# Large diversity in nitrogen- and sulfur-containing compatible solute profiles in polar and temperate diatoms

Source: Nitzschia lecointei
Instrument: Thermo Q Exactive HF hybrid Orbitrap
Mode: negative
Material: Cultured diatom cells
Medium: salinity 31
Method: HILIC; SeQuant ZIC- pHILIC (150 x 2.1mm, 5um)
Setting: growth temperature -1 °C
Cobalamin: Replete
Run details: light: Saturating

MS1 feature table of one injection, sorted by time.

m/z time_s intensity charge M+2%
165.041 5 6.2e5 - -
88.003 5 6.1e5 - -
121.028 5 6.0e5 - -
141.019 5 5.3e5 - -
156.996 5 4.8e5 - -
128.034 5 4.5e5 - -
112.014 5 3.9e5 - -
99.008 5 3.6e5 - -
138.019 5 3.2e5 - -
100.039 6 5.9e5 - -
92.049 6 4.6e5 - -
63.991 6 3.6e5 - -
123.008 6 3.1e5 - -
124.003 6 2.8e5 - -
101.023 6 2.5e5 - -
111.008 6 2.1e5 - -
95.013 6 2.0e5 - -
113.023 6 1.9e5 - -
172.007 6 1.9e5 - -
112.985 6 1.8e5 - -
139.003 6 1.2e5 - -
154.014 6 1.2e5 - -
99.044 6 9.0e4 - -
127.003 6 6.2e4 - -
73.016 7 3.3e5 - -
120.056 9 6.3e5 - -
171.067 9 4.2e5 - -
227.575 10 1.6e5 - -
146.024 10 1.4e5 - -
129.018 10 9.1e4 - -
169.098 10 7.8e4 - -
130.930 11 8.4e4 - -
60.967 12 1.7e5 - -
250.145 12 1.2e5 - -
87.044 13 4.2e5 - -
61.027 13 2.6e5 - -
227.201 13 1.1e5 - -
100.985 14 1.7e5 - -
91.021 15 2.3e5 - -
283.637 16 1.1e5 - -
336.328 17 9.3e4 - -
60.979 18 2.9e5 - -
61.009 19 1.5e5 - -
178.902 19 1.5e5 - -
192.911 19 1.4e5 - -
171.067 20 2.9e5 - -
133.051 20 2.6e5 - -
227.566 20 1.9e5 - -
60.974 20 1.4e5 - -
60.979 21 2.5e5 - -
89.023 21 1.5e5 - -
117.091 22 1.3e5 - -
250.145 22 1.2e5 - -
61.115 23 5.8e5 - -
60.869 23 5.4e5 - -
206.163 23 9.4e4 - -
92.024 24 6.0e5 - -
136.051 24 2.8e5 - -
159.067 24 2.2e5 - -
189.078 24 8.1e4 - -
101.060 25 2.4e5 - -
64.000 25 1.3e5 - -
227.563 26 2.2e5 - -
256.847 27 1.9e5 - -
138.910 29 2.7e5 - -
272.884 29 2.5e5 - -
114.019 29 1.8e5 - -
227.202 29 1.3e5 - -
115.039 30 1.0e5 - -
92.024 34 4.7e5 - -
60.967 34 3.0e5 - -
214.080 34 2.6e5 - -
60.980 34 2.2e5 - -
227.558 34 2.0e5 - -
107.024 34 1.8e5 - -
138.066 34 1.5e5 - -
148.952 34 9.8e4 - -
101.023 34 9.5e4 - -
150.066 35 2.5e5 - -
124.051 35 1.6e5 - -
250.145 35 1.3e5 - -
219.176 35 1.0e5 - -
95.024 37 3.1e5 - -
186.078 37 2.1e5 - -
110.035 37 1.8e5 - -
177.078 37 1.4e5 - -
146.072 37 1.2e5 - -
135.067 37 1.2e5 - -
120.056 38 4.6e5 - -
111.055 38 3.0e5 - -
173.083 38 1.5e5 - -
111.019 38 1.4e5 - -
206.163 38 1.3e5 - -
189.078 38 1.2e5 - -
213.074 39 2.5e5 - -
60.869 40 5.8e5 - -
148.051 41 2.8e5 - -
122.035 41 1.9e5 - -
129.091 41 1.0e5 - -
130.040 43 4.9e5 - -
145.051 43 4.1e5 - -
105.045 43 3.8e5 - -
157.051 43 3.3e5 - -
133.051 43 3.1e5 - -
159.067 43 2.9e5 - -
118.040 43 2.9e5 - -
171.067 43 2.7e5 - -
163.062 43 2.2e5 - -
227.553 43 1.9e5 - -
138.019 44 1.2e5 - -
60.974 45 1.6e5 - -
61.004 45 3.0e5 - -
60.979 45 2.5e5 - -
60.957 46 2.7e5 - -
195.905 47 3.4e5 - -
101.023 47 1.1e5 - -
61.027 48 2.6e5 - -
178.902 48 1.5e5 - -
60.947 49 3.3e5 - -
227.545 49 1.8e5 - -
192.911 51 1.2e5 - -
60.967 52 3.2e5 - -
277.145 52 1.2e5 - -
102.055 53 1.4e5 - -
109.941 53 1.3e5 - -
61.008 54 1.2e5 - -
60.975 55 1.3e5 - -
61.998 56 2.3e5 - -
227.547 56 2.1e5 - -
283.637 56 1.1e5 - -
95.024 57 1.0e5 - -
283.630 57 8.5e4 - -
61.027 58 2.5e5 - -
60.869 59 4.7e5 - -
214.081 59 2.4e5 - -
227.541 59 2.4e5 - -
72.992 59 9.6e4 - -
118.932 60 1.1e5 - -
117.091 60 9.8e4 - -
68.013 61 6.5e5 - -
82.029 61 6.3e5 - -
81.045 61 4.7e5 - -
105.045 61 4.3e5 - -
111.055 61 4.1e5 - -
150.066 61 3.7e5 - -
123.055 61 3.7e5 - -
99.019 61 3.3e5 - -
157.051 61 3.2e5 - -
239.140 62 1.2e5 - -
167.057 62 1.0e5 - -
102.055 63 1.8e5 - -
146.965 65 1.2e5 - -
297.153 68 1.3e5 - -
61.027 69 3.1e5 - -
61.009 69 1.6e5 - -
227.202 70 1.3e5 - -
178.902 70 1.1e5 - -
227.537 70 1.9e5 - -
82.040 71 5.5e5 - -
92.024 71 5.1e5 - -
68.013 71 3.1e5 - -
99.019 71 2.6e5 - -
65.997 71 2.2e5 - -
121.051 72 3.6e5 - -
120.056 72 3.2e5 - -
130.040 72 2.4e5 - -
118.040 72 2.1e5 - -
163.062 72 2.0e5 - -
171.067 72 2.0e5 - -
131.035 72 2.0e5 - -
107.024 72 1.7e5 - -
60.869 73 5.3e5 - -
61.115 73 5.2e5 - -
186.078 73 1.7e5 - -
293.177 73 1.4e5 - -
159.067 74 2.2e5 - -
138.066 74 1.3e5 - -
175.062 74 1.2e5 - -
61.003 75 5.4e5 - -
227.533 76 1.4e5 - -
60.957 77 3.5e5 - -
60.979 77 2.2e5 - -
88.987 77 1.3e5 - -
88.039 78 2.1e5 - -
210.059 79 4.3e5 - -
72.992 79 1.6e5 - -
148.952 81 1.3e5 - -
297.153 81 1.2e5 - -
239.140 81 1.2e5 - -
215.074 82 3.1e5 - -
60.974 82 2.1e5 - -
80.011 82 1.3e5 - -
169.098 83 1.2e5 - -
61.010 84 1.8e5 - -
61.002 85 6.0e5 - -
188.939 85 1.2e5 - -
283.630 85 9.5e4 - -
61.005 86 2.8e5 - -
164.035 86 1.6e5 - -
60.979 87 2.8e5 - -
283.637 87 1.3e5 - -
60.974 88 1.3e5 - -
157.012 88 1.0e5 - -
136.891 90 1.0e5 - -
114.019 91 1.8e5 - -
175.062 91 1.2e5 - -
117.091 91 9.6e4 - -
177.078 91 8.8e4 - -
214.081 92 2.9e5 - -
146.965 92 1.4e5 - -
123.901 92 8.4e4 - -
120.056 93 4.7e5 - -
133.051 93 4.3e5 - -
118.040 93 3.9e5 - -
105.045 93 3.6e5 - -
171.067 93 3.4e5 - -
130.040 93 3.4e5 - -
163.062 93 3.0e5 - -
60.967 93 1.8e5 - -
293.176 93 1.0e5 - -
88.987 93 8.1e4 - -
65.013 94 6.6e5 - -
68.013 94 3.2e5 - -
100.985 94 1.5e5 - -
72.992 94 1.0e5 - -
92.024 95 4.3e5 - -
110.035 95 2.6e5 - -
61.009 95 1.7e5 - -
60.869 95 4.2e5 - -
213.074 95 2.4e5 - -
145.051 96 5.8e5 - -
121.051 96 4.3e5 - -
111.055 96 4.0e5 - -
107.043 96 3.7e5 - -
136.051 96 3.7e5 - -
65.997 96 3.3e5 - -
148.051 96 3.3e5 - -
107.024 96 2.7e5 - -
122.035 96 2.4e5 - -
138.066 96 2.2e5 - -
227.530 96 2.2e5 - -
96.056 96 1.8e5 - -
99.019 96 1.8e5 - -
137.035 96 1.3e5 - -
265.148 96 9.1e4 - -
101.060 97 1.5e5 - -
60.974 98 1.7e5 - -
206.163 99 1.4e5 - -
325.185 101 3.6e5 - -
61.027 101 3.5e5 - -
136.891 101 1.3e5 - -
311.169 102 5.0e5 1 -
60.957 102 2.4e5 - -
148.952 102 1.5e5 - -
87.008 102 1.2e5 - -
297.153 103 3.0e5 - -
227.529 103 1.7e5 - -
184.984 103 1.2e5 - -
88.987 103 8.8e4 - -
61.006 106 3.0e5 - -
60.979 106 2.4e5 - -
227.525 107 2.1e5 - -
251.202 108 2.2e5 - -
124.051 108 1.4e5 - -
111.055 109 2.6e5 - -
134.035 109 2.3e5 - -
203.180 109 1.9e5 - -
240.822 109 1.5e5 - -
235.170 110 2.9e5 - -
245.155 110 2.0e5 - -
240.829 110 1.8e5 - -
322.244 110 1.8e5 - -
227.202 111 3.6e5 - -
121.051 111 2.4e5 - -
287.166 111 1.6e5 - -
295.192 112 6.1e5 - -
221.155 112 2.2e5 - -
159.067 112 1.3e5 - -
60.869 113 5.4e5 - -
227.522 113 2.1e5 - -
347.223 114 5.7e5 1 -
319.155 114 3.4e5 - -
575.254 114 2.1e5 - -
297.171 114 1.9e5 - -
187.133 114 1.9e5 - -
269.212 114 1.2e5 - -
185.154 115 4.2e5 - -
307.192 116 2.3e5 - -
65.997 116 1.9e5 - -
547.223 117 6.2e5 1 -
363.182 117 2.1e5 - -
265.181 117 1.9e5 - -
267.197 117 1.3e5 - -
164.035 117 1.2e5 - -
111.019 117 1.1e5 - -
319.228 117 1.0e5 - -
241.181 117 8.5e4 - -
359.223 117 6.3e5 1 -
347.187 117 3.0e5 - -
329.176 117 1.1e5 - -
311.187 118 4.1e5 - -
173.118 118 3.9e5 - -
253.145 118 1.5e5 - -
123.901 118 1.2e5 - -
168.050 118 1.1e5 - -
163.062 119 3.6e5 - -
148.051 119 3.3e5 - -
150.066 119 2.7e5 - -
88.003 119 1.5e5 - -
124.051 119 1.4e5 - -
87.008 119 1.1e5 - -
283.192 119 8.8e4 - -
499.223 120 2.8e5 - -
281.176 120 1.7e5 - -
171.133 120 1.6e5 - -
331.192 121 3.8e5 - -
354.234 121 3.1e5 - -
221.118 121 2.4e5 - -
591.249 121 1.4e5 - -
310.211 121 1.4e5 - -
233.118 122 1.4e5 - -
279.161 123 6.2e5 - -
353.234 123 2.6e5 - -
177.092 123 1.1e5 - -
199.134 124 2.5e5 - -
141.001 124 2.0e5 - -
201.149 124 1.5e5 - -
155.107 124 1.5e5 - -
138.910 125 7.0e4 - -
207.102 126 2.3e5 - -
137.940 126 1.7e5 - -
159.102 126 1.5e5 - -
370.229 126 7.6e4 - -
61.003 126 5.8e5 - -
112.985 126 2.5e5 - -
277.145 126 2.1e5 - -
283.637 126 9.6e4 - -
61.115 127 5.6e5 - -
60.869 127 5.5e5 - -
327.218 127 2.5e5 - -
165.040 127 9.9e4 - -
356.251 128 2.3e5 - -
61.017 128 2.3e5 - -
195.102 128 2.0e5 - -
355.189 128 1.3e5 - -
60.967 129 2.9e5 - -
607.244 129 1.4e5 - -
148.952 129 1.2e5 - -
233.118 130 4.0e5 - -
295.155 130 2.8e5 - -
64.000 130 1.4e5 - -
89.042 130 1.1e5 - -
60.957 131 3.1e5 - -
251.129 131 2.3e5 - -
185.118 132 1.2e5 - -
157.051 132 8.7e4 - -
239.140 132 8.5e4 - -
111.055 133 1.7e5 - -
96.008 133 1.7e5 - -
100.039 134 1.2e5 - -
130.040 137 2.6e5 - -
181.087 137 1.8e5 - -
150.066 137 1.5e5 - -
137.024 137 1.4e5 - -
129.055 138 3.9e5 - -
213.074 138 2.6e5 - -
117.018 138 1.5e5 - -
173.118 138 1.4e5 - -
61.027 139 2.9e5 - -
242.176 139 2.3e5 - -
159.067 140 9.4e4 - -
93.033 141 3.4e5 - -
60.957 141 3.1e5 - -
118.040 141 2.2e5 - -
163.062 141 1.7e5 - -
124.051 141 1.2e5 - -
96.056 141 1.0e5 - -
60.869 142 5.3e5 - -
121.051 142 2.2e5 - -
111.055 142 2.0e5 - -
110.035 142 1.7e5 - -
138.910 142 1.1e5 - -
336.328 142 8.5e4 - -
383.096 143 3.6e5 - -
171.102 143 3.3e5 - -
227.516 143 2.1e5 - -
169.086 143 2.1e5 - -
60.973 144 2.0e5 - -
272.883 144 1.2e5 - -
117.018 144 1.1e5 - -
149.060 144 9.1e4 - -
61.027 146 3.3e5 - -
157.086 146 1.3e5 - -
283.638 146 1.1e5 - -
81.045 147 2.6e5 - -
123.055 147 2.6e5 - -
99.019 147 2.0e5 - -
138.019 147 1.7e5 - -
100.039 147 9.8e4 - -
60.979 148 3.2e5 - -
